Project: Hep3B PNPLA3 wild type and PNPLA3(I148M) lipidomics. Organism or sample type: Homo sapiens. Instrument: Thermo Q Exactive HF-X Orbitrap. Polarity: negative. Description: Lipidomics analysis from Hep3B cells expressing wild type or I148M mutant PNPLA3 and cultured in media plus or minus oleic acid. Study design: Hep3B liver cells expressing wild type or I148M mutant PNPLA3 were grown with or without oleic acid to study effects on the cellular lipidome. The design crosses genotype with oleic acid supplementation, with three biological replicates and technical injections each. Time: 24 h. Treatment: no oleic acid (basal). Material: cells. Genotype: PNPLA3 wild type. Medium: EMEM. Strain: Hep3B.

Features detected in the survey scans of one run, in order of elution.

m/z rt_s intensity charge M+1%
369.337 1402 4.7e4 - -
326.188 1402 3.7e4 - -
588.474 1402 3.7e4 - -
727.600 1403 1.1e5 - -
248.888 1403 6.7e4 - -
723.686 1403 5.8e4 - -
758.650 1403 4.7e4 - -
299.259 1403 4.1e4 - -
528.470 1404 2.0e5 - -
299.980 1404 4.2e4 - -
479.447 1404 3.7e4 - -
214.437 1405 7.0e4 - -
681.615 1405 5.7e4 - -
593.444 1405 3.4e4 - -
569.495 1406 4.3e4 - -
285.207 1406 3.5e4 - -
465.431 1407 4.5e4 - -
737.580 1409 1.2e5 - -
1018.840 1409 3.9e4 1 59
610.561 1410 7.3e4 - -
227.982 1410 5.3e4 - -
485.420 1411 1.2e5 - -
770.574 1411 6.8e4 - -
795.635 1411 4.8e4 - -
529.472 1412 4.3e4 - -
1044.857 1412 3.9e4 - -
627.539 1412 3.4e4 - -
702.587 1416 1.6e5 - -
248.890 1416 4.5e4 - -
535.435 1416 3.9e4 - -
214.440 1417 6.9e4 - -
742.632 1417 6.5e4 - -
615.503 1417 3.8e4 - -
804.576 1417 3.6e4 - -
667.625 1419 9.7e4 - -
462.323 1419 7.3e4 - -
691.697 1419 3.7e4 - -
1007.897 1420 5.5e4 - -
659.454 1420 4.4e4 - -
214.438 1421 7.2e4 - -
